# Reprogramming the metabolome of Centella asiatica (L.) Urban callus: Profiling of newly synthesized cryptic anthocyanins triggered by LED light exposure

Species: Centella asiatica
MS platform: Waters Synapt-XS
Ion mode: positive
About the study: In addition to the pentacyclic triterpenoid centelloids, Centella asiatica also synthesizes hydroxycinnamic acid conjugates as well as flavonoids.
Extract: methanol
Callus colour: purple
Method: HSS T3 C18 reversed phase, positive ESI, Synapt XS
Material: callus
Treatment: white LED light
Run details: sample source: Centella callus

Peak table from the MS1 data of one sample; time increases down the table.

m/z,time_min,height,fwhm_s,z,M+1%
467.152,8.63,7.8e2,4,-,-
429.165,8.66,1.7e3,3,-,-
405.206,8.66,1.0e3,3,-,-
209.144,8.75,1.2e3,3,1,14
243.153,8.76,1.5e3,3,1,17
243.150,8.76,1.6e3,3,1,17
447.216,8.79,1.1e3,2,-,-
447.175,8.81,5.4e3,3,-,-
447.215,8.85,1.3e3,3,-,-
403.152,8.85,9.0e2,4,1,17
425.234,8.86,3.6e3,7,1,22
398.197,8.88,1.1e3,4,1,33
209.144,8.89,1.6e3,3,1,18
440.246,8.91,1.6e3,3,1,19
405.206,8.92,1.2e4,3,1,16
445.202,8.92,5.0e3,3,1,20
425.235,8.96,5.8e3,4,1,18
447.216,8.97,1.7e3,3,1,21
423.212,8.99,1.8e3,2,1,25
445.197,8.99,1.3e3,2,1,33
261.143,9.03,1.4e3,3,-,-
481.168,9.04,1.0e3,3,1,33
243.131,9.04,1.7e3,3,-,-
476.212,9.05,1.3e3,3,1,21
447.184,9.06,9.4e2,2,-,-
447.175,9.06,1.1e3,3,1,25
209.144,9.06,9.5e2,3,-,-
425.234,9.10,8.0e3,3,1,18
447.217,9.10,2.6e3,3,1,15
535.150,9.12,8.1e2,5,1,31
209.144,9.17,1.5e3,3,1,15
183.106,9.18,1.9e3,3,1,18
411.160,9.19,2.0e3,3,1,23
447.204,9.19,1.4e3,3,1,25
446.199,9.20,6.1e3,3,-,-
451.156,9.20,5.5e3,3,1,21
163.088,9.20,3.2e3,3,-,-
340.186,9.22,5.0e3,3,1,15
345.141,9.22,3.4e3,2,1,14
231.068,9.22,1.9e3,3,-,-
386.135,9.24,8.6e2,3,-,-
195.081,9.25,1.9e3,2,1,11
465.136,9.25,1.9e3,3,1,23
177.068,9.25,1.1e3,3,-,-
460.180,9.26,2.8e3,3,1,24
252.106,9.28,9.7e2,3,-,-
250.126,9.35,1.6e3,3,-,-
250.128,9.36,1.4e3,2,-,-
445.202,9.36,2.3e3,3,-,-
405.206,9.36,6.3e3,3,1,18
446.200,9.38,2.1e3,4,1,27
163.088,9.40,9.1e2,4,-,-
451.155,9.40,1.4e3,5,1,23
369.145,9.41,7.4e3,3,1,21
177.068,9.41,2.1e3,3,1,10
301.096,9.43,8.7e2,1,-,-
227.157,9.44,1.1e3,2,1,15
316.246,9.46,1.1e3,3,-,-
470.195,9.46,3.2e3,2,-,-
163.088,9.50,1.1e3,3,-,-
211.160,9.51,3.7e3,2,1,11
470.195,9.56,3.2e3,2,1,27
431.184,9.60,8.6e2,3,1,26
454.262,9.60,1.9e3,4,1,21
459.218,9.61,2.1e3,5,1,21
413.169,9.62,5.1e3,2,1,23
251.088,9.62,1.3e3,2,1,14
470.195,9.64,5.1e3,3,1,25
211.161,9.64,3.1e3,3,-,-
352.187,9.68,2.3e3,3,1,15
357.143,9.68,1.6e3,3,1,22
413.169,9.72,2.8e3,3,1,21
457.217,9.73,7.8e2,3,-,-
466.221,9.74,1.1e3,3,1,20
404.176,9.79,8.6e2,3,1,25
252.191,9.79,8.3e2,3,-,-
211.160,9.80,8.4e3,3,1,11
413.169,9.81,4.3e4,2,1,16
251.089,9.81,8.3e2,3,-,-
459.218,9.82,1.1e3,3,1,21
483.184,9.85,4.8e3,3,1,18
478.229,9.85,3.6e3,2,1,26
195.117,9.85,3.5e3,2,1,10
484.183,9.85,8.3e2,2,-,-
455.154,9.90,8.3e2,3,-,-
453.171,9.91,2.6e3,2,1,17
165.103,9.91,7.9e2,3,-,-
448.217,9.91,2.7e3,3,1,22
395.163,9.91,8.7e2,1,1,26
424.156,9.96,3.3e3,2,1,20
446.139,9.96,1.7e3,3,1,28
451.159,9.97,1.4e3,1,1,31
431.186,9.97,8.6e2,3,-,-
446.200,9.98,2.5e3,3,1,26
163.087,9.98,2.4e3,2,1,14
374.172,9.99,1.2e3,3,-,-
410.232,9.99,8.9e2,3,-,-
415.190,9.99,8.1e2,3,1,26
387.137,10.00,1.4e3,3,1,26
368.183,10.01,1.5e3,3,-,-
431.185,10.02,2.3e3,3,1,16
373.138,10.02,1.7e3,2,-,-
426.228,10.02,8.2e2,3,-,-
276.147,10.03,1.7e4,2,1,13
252.190,10.06,1.4e3,3,1,17
211.161,10.06,2.3e4,3,1,10
446.200,10.06,2.5e3,2,1,16
451.155,10.07,2.0e3,3,1,16
346.166,10.11,1.6e3,3,1,21
393.109,10.17,1.3e3,3,1,20
388.152,10.17,1.3e3,2,1,22
245.147,10.23,1.1e4,2,1,14
286.178,10.23,1.1e3,2,1,23
243.131,10.26,9.9e3,2,1,17
261.143,10.27,6.1e3,2,1,13
215.134,10.27,1.7e3,2,1,18
187.138,10.27,8.4e2,3,-,-
459.219,10.32,7.8e2,3,-,-
464.195,10.34,1.2e3,3,1,26
469.149,10.35,1.1e3,3,1,20
354.202,10.37,3.4e3,2,1,17
359.157,10.37,1.5e3,2,1,17
505.208,10.39,1.1e3,3,1,37
325.132,10.39,9.2e2,2,-,-
415.155,10.39,1.8e3,2,1,20
412.250,10.40,8.2e2,3,1,27
417.205,10.41,1.4e3,3,-,-
377.211,10.41,9.1e2,2,-,-
231.067,10.41,7.8e2,5,-,-
469.150,10.42,2.3e3,3,1,26
464.194,10.42,4.2e3,2,1,19
163.088,10.43,2.2e3,2,1,14
204.121,10.46,4.6e3,2,1,12
387.136,10.51,2.2e3,2,1,20
417.205,10.52,8.4e2,3,-,-
325.132,10.53,8.8e2,3,1,20
533.223,10.57,1.9e3,2,1,29
528.268,10.57,1.2e3,2,-,-
286.177,10.59,1.1e3,3,1,23
245.148,10.59,1.2e4,3,1,16
359.159,10.62,3.0e4,3,1,12
301.152,10.62,8.7e2,3,-,-
354.203,10.62,2.3e4,3,1,15
231.068,10.62,7.7e3,3,1,9
479.140,10.62,5.2e3,2,1,21
497.152,10.62,3.8e3,2,1,22
319.162,10.62,3.5e3,3,1,17
249.079,10.62,2.2e3,3,1,13
290.108,10.62,2.0e3,3,1,17
461.128,10.62,1.5e3,2,-,-
375.134,10.62,1.4e3,3,-,-
695.326,10.63,8.5e2,2,1,38
585.249,10.63,9.0e2,2,-,-
567.234,10.63,7.7e2,2,-,-
459.219,10.65,3.8e3,2,1,22
437.235,10.65,1.8e3,3,1,24
505.211,10.65,7.7e2,3,1,26
499.160,10.68,3.0e3,3,1,26
517.173,10.68,2.1e3,3,1,21
386.257,10.72,1.6e3,2,-,-
429.206,10.73,1.3e3,2,1,23
407.222,10.73,8.7e2,2,1,19
424.250,10.73,8.1e2,2,-,-
736.209,10.75,7.9e2,3,-,-
387.137,10.77,2.0e3,3,1,24
550.202,10.77,2.2e3,2,1,24
459.218,10.77,1.3e3,2,1,26
555.158,10.78,2.0e3,2,1,26
354.202,10.78,5.5e3,2,1,16
231.068,10.78,2.4e3,2,1,11
480.281,10.78,1.4e3,2,1,29
359.159,10.78,6.2e3,2,1,16
319.163,10.78,9.3e2,2,1,28
249.079,10.78,7.8e2,3,-,-
429.173,10.82,4.0e3,3,1,22
446.200,10.82,1.7e3,3,1,24
181.100,10.82,1.3e4,2,1,9
451.156,10.82,5.2e3,2,1,18
211.113,10.87,7.5e3,2,1,12
476.213,10.87,2.7e3,2,1,25
481.168,10.87,5.6e3,3,1,21
388.191,10.88,3.0e3,2,1,21
393.146,10.90,1.5e3,2,1,17
358.178,10.90,1.2e3,3,1,24
403.189,10.92,1.6e3,2,1,20
257.152,10.96,1.2e3,2,1,18
560.223,10.98,9.7e2,2,1,26
429.207,10.98,7.8e2,2,-,-
369.124,11.00,1.1e3,3,-,-
549.201,11.00,2.3e3,3,1,28
436.251,11.02,4.5e3,4,1,20
620.202,11.04,8.7e2,4,-,-
603.181,11.05,1.8e3,3,1,31
423.125,11.05,7.8e2,3,-,-
163.052,11.05,1.3e3,3,1,11
181.063,11.05,8.5e2,3,-,-
313.130,11.07,1.5e3,3,1,18
441.207,11.08,5.0e3,3,1,21
489.273,11.09,1.8e3,2,1,32
403.188,11.14,9.4e2,3,1,28
387.138,11.14,1.2e3,3,1,24
369.125,11.16,8.5e2,4,1,24
441.207,11.17,1.2e3,3,-,-
436.251,11.17,1.2e3,3,1,21
403.189,11.22,8.0e2,2,1,24
369.125,11.26,9.8e2,3,1,22
549.202,11.27,1.2e3,3,-,-
343.144,11.27,2.9e3,3,1,19
531.190,11.27,8.6e2,10,1,32
325.132,11.28,1.4e3,2,1,20
425.273,11.34,2.3e3,3,1,31
429.207,11.38,1.3e3,2,1,23
349.151,11.42,2.0e3,1,-,-
465.306,11.44,1.1e3,2,1,19
487.286,11.44,1.0e3,3,1,26
513.178,11.46,2.6e3,3,1,30
531.191,11.47,1.9e3,3,1,29
325.132,11.47,1.4e3,3,1,20
436.251,11.48,8.6e2,4,-,-
441.207,11.48,9.9e2,3,1,23
587.222,11.61,9.5e2,2,-,-
183.092,11.61,9.1e2,3,-,-
551.312,11.62,2.1e3,3,1,27
573.298,11.62,1.2e3,3,1,30
441.204,11.63,1.2e3,2,-,-
436.252,11.63,8.5e2,3,1,35
441.207,11.64,1.2e3,3,-,-
195.080,11.68,1.4e3,3,-,-
634.226,11.68,1.3e3,3,1,31
177.068,11.68,1.9e3,3,1,14
617.197,11.69,1.9e3,3,1,35
639.179,11.69,8.6e2,3,-,-
573.296,11.70,1.3e3,5,-,-
357.124,11.71,2.8e3,3,1,19
339.113,11.71,1.3e3,3,-,-
374.198,11.75,3.2e3,3,1,22
373.175,11.76,4.7e3,2,-,-
368.220,11.76,3.4e3,2,1,15
527.214,11.76,8.2e2,1,-,-
333.179,11.76,8.4e2,3,1,21
231.068,11.76,1.4e3,3,1,13
357.123,11.80,9.0e2,3,1,26
409.238,11.82,3.0e3,2,1,19
431.222,11.82,2.4e3,3,-,-
339.112,11.84,1.2e3,3,1,28
553.328,11.86,7.8e2,3,1,36
465.173,11.90,1.6e3,2,1,20
460.217,11.90,8.0e2,2,1,31
430.205,11.91,5.0e4,3,1,15
435.160,11.91,3.8e4,3,1,17
451.135,11.91,1.7e3,3,1,29
231.119,11.91,1.4e3,3,-,-
378.156,11.91,1.1e3,3,-,-
189.106,11.91,9.0e2,3,-,-
479.141,11.91,6.4e3,2,1,19
395.165,11.91,3.5e3,3,1,21
461.129,11.91,2.1e3,2,1,22
538.182,11.91,1.8e3,2,1,28
249.080,11.91,1.1e3,3,1,17
359.139,11.91,1.0e3,2,1,26
443.115,11.91,8.4e2,2,1,25
497.152,11.91,8.0e3,2,1,21
231.068,11.91,1.7e3,2,1,13
847.330,11.91,1.5e3,3,-,-
377.153,11.92,5.7e3,3,-,-
357.111,11.92,1.3e3,2,1,15
842.374,11.92,1.2e3,2,1,42
273.132,11.92,1.1e3,2,1,22
290.109,11.92,2.7e3,3,-,-
547.223,11.92,8.7e2,2,1,29
321.099,11.93,8.6e2,3,1,26
387.137,11.94,9.4e3,3,1,20
429.205,11.94,6.1e3,2,-,-
369.127,11.94,2.5e3,3,-,-
424.251,11.95,3.0e3,2,1,21
369.124,11.95,2.8e3,3,-,-
387.137,12.02,5.5e3,3,1,22
370.127,12.02,1.1e3,3,1,23
369.126,12.02,5.1e3,2,1,21
577.236,12.02,3.7e3,2,1,30
531.190,12.02,2.1e3,2,1,28
351.112,12.02,1.1e3,3,1,23
541.268,12.07,1.1e3,2,1,30
545.208,12.08,1.3e3,2,1,35
351.113,12.08,1.3e3,3,1,19
527.195,12.08,9.2e2,3,1,46
429.206,12.13,8.2e2,3,-,-
725.265,12.13,9.9e2,3,1,45
325.252,12.19,3.4e3,2,1,25
195.081,12.22,8.3e2,2,-,-
177.069,12.22,1.4e3,2,1,11
648.243,12.22,9.8e2,3,1,28
631.215,12.23,1.1e3,2,1,36
388.217,12.29,2.3e3,2,1,22
293.157,12.36,1.5e3,2,1,19
579.195,12.43,5.8e3,3,1,27
561.183,12.43,1.8e3,2,1,28
543.170,12.43,1.5e3,3,-,-
601.177,12.44,7.8e2,2,-,-
443.224,12.52,1.7e3,3,1,24
438.268,12.52,7.9e2,1,1,25
219.193,12.62,9.7e2,2,-,-
219.191,12.62,9.3e2,3,1,23
264.252,12.62,1.3e3,2,1,18
432.275,12.82,3.4e3,6,-,-
483.220,12.82,1.4e3,3,1,26
311.245,12.82,1.9e3,4,1,19
433.277,12.83,8.2e2,6,1,45
432.275,12.92,1.3e3,4,-,-
244.211,12.96,1.5e3,2,-,-
226.198,12.96,1.5e3,2,-,-
244.155,12.97,7.8e2,4,1,17
420.257,12.98,2.4e3,2,1,22
425.212,12.99,3.3e3,2,-,-
615.253,12.99,1.0e3,3,1,37
471.292,13.10,1.1e3,5,1,31
557.302,13.15,1.4e3,2,-,-
353.256,13.15,1.0e3,3,-,-
413.210,13.15,7.8e2,2,1,23
535.317,13.16,1.2e3,2,-,-
557.300,13.22,1.9e3,3,1,23
535.316,13.23,1.5e3,3,1,32
246.170,13.25,1.2e3,4,-,-
247.186,13.26,1.4e3,43,-,-
318.305,13.46,8.8e2,2,1,32
242.303,13.65,1.3e4,3,1,17
228.214,13.67,1.4e3,3,1,18
228.213,13.67,1.6e3,2,1,16
343.321,13.74,3.3e3,3,1,21
316.308,13.74,2.2e3,2,1,29
279.115,13.79,2.2e3,5,-,-
316.310,13.81,5.7e4,2,1,15
298.296,13.81,9.0e2,2,-,-
199.197,13.82,1.1e3,3,1,18
158.166,13.82,1.2e4,3,1,10
443.267,13.84,8.4e2,2,1,33
225.213,13.95,1.5e3,3,1,14
367.273,13.96,1.1e3,3,-,-
298.297,13.97,1.4e4,2,1,19
280.285,13.97,5.5e3,2,1,24
318.325,14.01,2.6e4,2,1,19
300.313,14.16,1.1e3,3,1,27
282.299,14.16,8.3e2,2,-,-
342.326,14.24,1.6e3,3,1,17
304.322,14.24,1.1e4,2,1,21
256.320,14.24,1.6e3,2,1,19
342.328,14.24,1.3e3,3,1,22
302.329,14.29,5.3e3,2,1,17
335.245,14.33,1.1e3,4,-,-
337.298,14.42,9.6e2,16,-,-
210.112,14.42,1.1e3,2,1,17
344.341,14.43,8.7e2,1,-,-
376.288,14.45,1.5e3,2,-,-
398.273,14.45,1.4e3,2,1,27
371.356,14.50,1.8e3,2,1,21
402.389,14.62,1.9e3,2,1,29
335.245,14.63,2.8e3,2,1,20
295.249,14.63,1.3e3,2,-,-
332.356,14.66,4.7e3,2,1,22
335.245,14.74,1.2e3,2,-,-
242.140,14.75,1.0e3,4,1,19
326.403,14.83,4.3e3,2,1,23
293.233,14.83,1.1e3,2,1,15
435.392,14.85,7.7e2,6,1,28
354.295,14.90,1.6e3,2,-,-
701.426,14.92,1.1e3,2,-,-
455.297,14.92,1.2e3,3,1,24
398.319,14.94,3.2e3,2,1,27
536.349,14.94,2.3e3,2,1,27
376.335,14.94,1.6e3,2,1,22
541.304,14.95,5.4e3,2,1,24
442.348,14.95,2.9e3,2,1,24
420.364,14.95,1.4e3,3,1,25
486.378,14.97,1.3e3,2,1,29
464.393,14.97,1.2e3,2,1,29
293.234,14.97,1.8e3,2,1,19
311.244,14.97,1.2e3,3,1,21
293.232,14.97,1.5e3,2,1,22
478.329,14.97,1.1e3,2,-,-
311.247,14.97,1.0e3,2,1,24
354.311,14.97,7.7e2,5,-,-
241.246,15.09,9.6e2,2,-,-
498.407,15.09,9.4e2,24,-,-
200.215,15.10,1.9e3,2,1,19
520.380,15.10,2.3e3,3,1,28
435.393,15.10,1.1e3,30,-,-
333.230,15.14,2.8e3,2,1,20
354.311,15.16,1.2e3,3,-,-
457.312,15.19,1.1e3,2,1,27
293.235,15.19,8.6e2,2,-,-
538.364,15.20,1.2e3,2,-,-
543.320,15.20,2.4e3,2,1,27
520.381,15.24,1.8e3,3,1,31
398.255,15.24,2.1e3,2,1,18
439.288,15.24,1.0e3,2,-,-
279.253,15.30,1.9e3,2,1,16
333.229,15.31,1.8e3,2,1,19
248.188,15.36,8.6e2,28,-,-
204.155,15.40,1.8e3,2,-,-
247.186,15.42,5.1e3,69,-,-
